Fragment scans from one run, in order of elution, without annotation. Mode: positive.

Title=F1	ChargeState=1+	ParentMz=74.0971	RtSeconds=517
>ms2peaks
(56.0502,1015) (57.0342,390)
(57.0454,51) (57.0707,185)
(74.0970,10000)
END

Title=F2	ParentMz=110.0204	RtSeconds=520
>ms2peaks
(69.0454,1705) (77.9993,1489)
(83.0610,322) (87.0045,10000)
(90.9483,320) (93.0453,396)
(96.0097,1257) (98.0139,1007)
(99.0137,615) (110.0203,1531)
END

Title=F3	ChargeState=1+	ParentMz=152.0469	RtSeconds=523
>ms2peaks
(78.9994,789) (88.0047,8438)
(97.0099,3618) (100.0147,604)
(111.0205,10000) (115.9643,2847)
(116.9725,482) (120.0257,444)
(133.9748,1338) (138.9801,674)
END

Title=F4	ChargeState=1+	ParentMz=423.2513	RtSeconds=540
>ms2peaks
(57.9356,1129) (116.9721,6494)
(116.9845,5425) (131.0006,4358)
(140.0006,2128) (143.0003,3135)
(145.0160,3325) (170.9950,2362)
(173.0108,3118) (174.9900,8765)
(181.0518,1207) (185.0108,3076)
(189.0057,5405) (198.0063,1942)
(199.0266,1137) (212.0214,1884)
(341.1976,6372) (359.2082,10000)
(377.2180,3635) (382.2253,6743)
(400.2362,2795) (423.2517,2385)
END

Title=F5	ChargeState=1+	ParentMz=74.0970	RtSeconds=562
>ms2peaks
(56.0502,1062) (57.0342,101)
(57.0706,132) (58.0658,113)
(59.0736,93) (74.0970,10000)
END

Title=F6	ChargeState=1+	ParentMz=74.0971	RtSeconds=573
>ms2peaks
(56.0502,1098) (57.0343,128)
(57.0706,157) (58.0659,89)
(59.0736,68) (74.0970,10000)
END

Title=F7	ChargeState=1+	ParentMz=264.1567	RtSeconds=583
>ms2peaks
(82.0657,560) (97.1304,253)
(219.1745,450) (264.1566,10000)
END

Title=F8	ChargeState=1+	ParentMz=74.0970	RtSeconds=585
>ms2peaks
(56.0502,1375) (57.0342,142)
(57.0706,120) (58.0659,117)
(59.0736,85) (74.0970,10000)
END

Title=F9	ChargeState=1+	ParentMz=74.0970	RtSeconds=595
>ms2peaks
(56.0502,1710) (57.0342,143)
(57.0706,86) (58.0659,103)
(59.0737,89) (74.0970,10000)
END

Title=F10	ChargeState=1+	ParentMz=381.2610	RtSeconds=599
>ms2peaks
(55.0549,163) (85.0256,179)
(102.9178,142) (171.0630,2272)
(173.0788,320) (340.3560,1917)
(381.2607,10000)
END

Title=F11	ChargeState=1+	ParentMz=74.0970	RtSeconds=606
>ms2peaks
(56.0502,1549) (57.0342,133)
(57.0705,101) (58.0658,82)
(59.0737,59) (74.0970,10000)
END

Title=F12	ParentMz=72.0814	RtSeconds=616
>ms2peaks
(53.0393,90) (54.0345,129)
(55.0186,427) (55.0550,2297)
(56.0502,199) (57.0580,999)
(70.0658,121) (72.0813,10000)
END

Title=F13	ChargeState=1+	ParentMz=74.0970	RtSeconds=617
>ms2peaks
(56.0502,1720) (57.0342,148)
(57.0705,81) (58.0659,80)
(59.0737,67) (74.0970,10000)
END

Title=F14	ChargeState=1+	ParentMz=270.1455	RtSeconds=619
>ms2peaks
(56.9233,1014) (57.0706,1949)
(110.0713,1278) (187.0983,1936)
(188.0931,1953) (228.1250,1282)
(229.2356,2234) (270.1452,10000)
END

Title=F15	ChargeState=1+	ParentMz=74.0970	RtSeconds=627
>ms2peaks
(56.0502,1810) (57.0342,182)
(57.0706,68) (58.0658,108)
(59.0736,105) (74.0970,10000)
END

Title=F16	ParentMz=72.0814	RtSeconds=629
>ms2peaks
(53.0395,88) (54.0345,163)
(55.0186,470) (55.0550,2354)
(56.0502,172) (57.0580,981)
(70.0657,116) (72.0813,10000)
END

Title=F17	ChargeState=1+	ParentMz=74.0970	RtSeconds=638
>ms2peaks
(56.0502,1559) (57.0342,204)
(57.0706,52) (58.0658,144)
(59.0736,112) (74.0970,10000)
END

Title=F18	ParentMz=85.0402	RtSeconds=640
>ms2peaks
(56.0502,845) (57.0454,959)
(58.0658,5096) (68.0501,7356)
(85.0401,10000)
END

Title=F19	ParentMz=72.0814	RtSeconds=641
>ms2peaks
(54.0347,98) (55.0186,449)
(55.0550,2417) (56.0502,148)
(57.0580,897) (70.0658,124)
(72.0814,10000)
END

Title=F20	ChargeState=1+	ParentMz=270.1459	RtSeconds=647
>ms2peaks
(69.0706,907) (71.0862,977)
(81.0453,1137) (108.8704,954)
(110.0711,1157) (147.0656,1030)
(176.0940,981) (177.0108,1097)
(187.0978,1499) (229.1201,1194)
(229.2354,1873) (270.1456,10000)
END

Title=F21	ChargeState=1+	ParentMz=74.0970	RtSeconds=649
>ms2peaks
(56.0502,1469) (57.0342,135)
(58.0659,117) (59.0736,89)
(74.0970,10000)
END

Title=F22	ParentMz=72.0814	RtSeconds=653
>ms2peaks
(53.0394,86) (54.0346,124)
(55.0186,465) (55.0550,2231)
(56.0502,160) (57.0580,934)
(70.0657,125) (72.0814,10000)
END

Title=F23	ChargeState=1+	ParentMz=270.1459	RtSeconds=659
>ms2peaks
(57.0706,1707) (60.0451,860)
(67.0298,1066) (75.0273,810)
(95.0608,1139) (109.0755,924)
(110.0713,910) (135.0925,749)
(149.0823,825) (163.0977,803)
(175.0970,884) (184.8892,861)
(187.0980,1311) (190.1092,1039)
(200.2365,847) (228.1230,1607)
(229.1198,1940) (229.2350,1355)
(270.1469,10000)
END

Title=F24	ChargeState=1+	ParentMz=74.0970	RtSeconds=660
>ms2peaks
(56.0502,1333) (57.0342,101)
(58.0658,118) (59.0736,88)
(74.0970,10000)
END

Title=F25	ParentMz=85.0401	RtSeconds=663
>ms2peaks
(56.0501,723) (57.0453,562)
(58.0659,6660) (68.0501,8063)
(85.0401,10000)
END

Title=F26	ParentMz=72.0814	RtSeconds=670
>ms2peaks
(53.0393,75) (54.0346,132)
(55.0186,526) (55.0550,2327)
(56.0502,153) (57.0580,964)
(70.0657,167) (72.0813,10000)
END

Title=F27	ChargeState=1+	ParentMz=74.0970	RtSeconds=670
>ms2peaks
(56.0502,1329) (57.0342,122)
(58.0658,125) (59.0738,102)
(74.0970,10000)
END

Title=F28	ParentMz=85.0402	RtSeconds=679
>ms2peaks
(56.0502,587) (57.0455,936)
(58.0658,8510) (68.0501,10000)
(85.0401,8615)
END

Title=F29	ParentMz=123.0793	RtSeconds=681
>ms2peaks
(81.0453,429) (82.0530,10000)
(95.0495,678) (123.0792,1167)
END

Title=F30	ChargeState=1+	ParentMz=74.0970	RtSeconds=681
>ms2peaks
(56.0502,1343) (57.0343,115)
(58.0659,79) (74.0970,10000)
END

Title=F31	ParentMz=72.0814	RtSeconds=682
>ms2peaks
(53.0394,99) (54.0346,102)
(55.0186,579) (55.0550,2295)
(56.0502,187) (57.0580,979)
(70.0657,155) (72.0814,10000)
END

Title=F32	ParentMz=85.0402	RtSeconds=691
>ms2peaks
(56.0502,665) (57.0454,820)
(58.0658,7617) (68.0501,10000)
(85.0401,8384)
END

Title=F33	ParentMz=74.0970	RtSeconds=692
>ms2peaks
(56.0502,1089) (57.0343,76)
(58.0658,136) (59.0736,87)
(74.0970,10000)
END

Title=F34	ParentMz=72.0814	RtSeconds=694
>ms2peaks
(53.0393,101) (54.0346,104)
(55.0186,588) (55.0550,2350)
(56.0502,195) (57.0580,964)
(70.0657,124) (72.0813,10000)
END

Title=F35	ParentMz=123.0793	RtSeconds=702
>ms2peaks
(81.0452,445) (82.0530,10000)
(95.0496,704) (123.0792,1219)
END

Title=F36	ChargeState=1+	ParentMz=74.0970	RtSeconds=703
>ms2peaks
(56.0502,1222) (57.0342,95)
(58.0658,111) (59.0735,95)
(74.0970,10000)
END

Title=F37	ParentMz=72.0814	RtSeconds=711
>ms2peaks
(53.0393,110) (54.0346,112)
(55.0186,606) (55.0550,2351)
(56.0502,170) (57.0580,967)
(70.0657,149) (72.0813,10000)
END

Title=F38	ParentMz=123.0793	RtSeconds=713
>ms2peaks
(81.0453,472) (82.0530,10000)
(95.0495,728) (123.0754,889)
(123.0791,1237)
END

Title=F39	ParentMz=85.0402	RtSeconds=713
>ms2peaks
(56.0502,637) (57.0454,637)
(58.0659,8396) (68.0501,10000)
(85.0401,8447)
END

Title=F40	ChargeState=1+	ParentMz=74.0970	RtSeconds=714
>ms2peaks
(56.0502,1198) (57.0342,92)
(58.0659,83) (59.0735,66)
(74.0970,10000)
END

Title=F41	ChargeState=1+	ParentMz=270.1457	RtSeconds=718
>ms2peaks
(51.0633,477) (55.9547,442)
(57.0707,909) (69.8958,537)
(122.0709,1140) (129.0218,586)
(134.0710,711) (135.0655,602)
(144.0561,597) (147.0660,979)
(149.0814,782) (163.0975,638)
(187.0985,957) (188.0907,547)
(190.1086,579) (202.1086,777)
(228.1235,756) (229.1197,997)
(270.1455,10000)
END

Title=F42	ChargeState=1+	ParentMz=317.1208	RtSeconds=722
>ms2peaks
(69.0625,138) (80.9483,1080)
(90.9771,238) (225.1463,158)
(317.1202,10000)
END

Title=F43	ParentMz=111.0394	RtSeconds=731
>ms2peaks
(78.9994,493) (88.0046,10000)
(97.0099,5742) (100.0114,515)
END

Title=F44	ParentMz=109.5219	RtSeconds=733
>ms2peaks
(72.9375,442) (77.9992,1320)
(87.0045,10000) (96.0097,1227)
END

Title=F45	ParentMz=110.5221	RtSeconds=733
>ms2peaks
(72.9376,752) (77.9993,1335)
(78.9995,388) (87.0045,10000)
(88.0047,9590) (90.9481,341)
(96.0097,1342) (97.0099,5547)
(99.0140,471)
END

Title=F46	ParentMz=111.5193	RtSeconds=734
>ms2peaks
(56.9655,381) (88.0047,10000)
(89.0023,6572) (97.0099,6670)
(98.0076,3745) (100.0116,1248)
END

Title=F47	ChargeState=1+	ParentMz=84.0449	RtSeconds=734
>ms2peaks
(56.0502,2026) (84.0449,10000)
END

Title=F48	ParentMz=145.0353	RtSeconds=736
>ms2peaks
(60.9872,412) (62.9297,2717)
(78.9976,748) (97.0080,900)
(103.9559,1100) (104.0091,317)
(121.9663,7329) (122.0194,10000)
(140.0297,863) (145.0353,1703)
END

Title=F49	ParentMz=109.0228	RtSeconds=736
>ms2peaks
(65.9930,461) (67.0548,438)
(70.9425,388) (71.9409,662)
(74.9982,1194) (77.0016,1471)
(86.0068,10000) (89.0088,483)
(95.0119,870) (98.0139,2742)
(109.0225,911)
END

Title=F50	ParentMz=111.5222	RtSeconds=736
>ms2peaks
(78.9996,534) (88.0047,10000)
(89.0023,5083) (97.0099,6504)
(98.0077,3013) (100.0117,761)
END

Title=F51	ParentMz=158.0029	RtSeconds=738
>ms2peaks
(78.9976,2729) (97.0080,6992)
(106.9922,6865) (112.1123,334)
(120.0237,1062) (125.0026,10000)
(130.0080,1940) (148.0184,1788)
(158.0030,404)
END

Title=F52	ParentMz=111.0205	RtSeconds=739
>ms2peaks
(88.0047,10000) (97.0099,5273)
END

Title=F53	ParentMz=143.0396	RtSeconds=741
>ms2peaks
(60.9871,839) (78.9976,1825)
(97.0080,3606) (102.0133,1287)
(114.9653,331) (118.9674,1165)
(120.0237,10000) (138.0341,4519)
END

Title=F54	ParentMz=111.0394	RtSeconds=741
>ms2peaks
(87.0044,1147) (88.0047,10000)
(97.0099,5508)
END

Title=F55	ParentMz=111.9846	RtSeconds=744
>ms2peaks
(70.9424,1097) (70.9585,1270)
(79.9968,472) (88.0046,685)
(88.9687,350) (89.0023,10000)
(97.0100,475) (98.0076,5381)
(100.0118,305)
END

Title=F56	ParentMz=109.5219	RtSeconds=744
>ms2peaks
(72.9376,430) (77.9992,1182)
(86.0067,346) (87.0045,10000)
(96.0096,1126)
END

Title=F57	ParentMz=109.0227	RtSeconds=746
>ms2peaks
(70.9424,494) (71.9409,341)
(74.9980,814) (77.0016,1289)
(86.0068,10000) (95.0120,1300)
(98.0138,952)
END

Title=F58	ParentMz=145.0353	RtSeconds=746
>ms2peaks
(60.9872,515) (62.9297,4026)
(78.9975,537) (97.0079,708)
(103.9559,1440) (104.0089,327)
(121.9662,10000) (122.0193,8105)
(140.0296,487) (145.0350,773)
END

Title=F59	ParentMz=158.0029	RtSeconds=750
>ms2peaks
(55.9351,329) (78.9975,2590)
(97.0079,6670) (106.9922,6455)
(120.0237,523) (125.0026,10000)
(130.0079,1028) (148.0184,952)
END

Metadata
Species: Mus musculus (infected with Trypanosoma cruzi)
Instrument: Q Exactive
Study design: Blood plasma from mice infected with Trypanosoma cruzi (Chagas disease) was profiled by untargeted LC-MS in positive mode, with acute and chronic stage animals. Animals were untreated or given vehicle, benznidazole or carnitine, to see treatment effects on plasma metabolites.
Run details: treatment: carnitine; extract: methanol (100%); latitude and longitude as deposited: 35.19 N, 97.44 W; method: polar C18, positive mode, Q Exactive; material: blood plasma; health: acute Chagas disease
Study: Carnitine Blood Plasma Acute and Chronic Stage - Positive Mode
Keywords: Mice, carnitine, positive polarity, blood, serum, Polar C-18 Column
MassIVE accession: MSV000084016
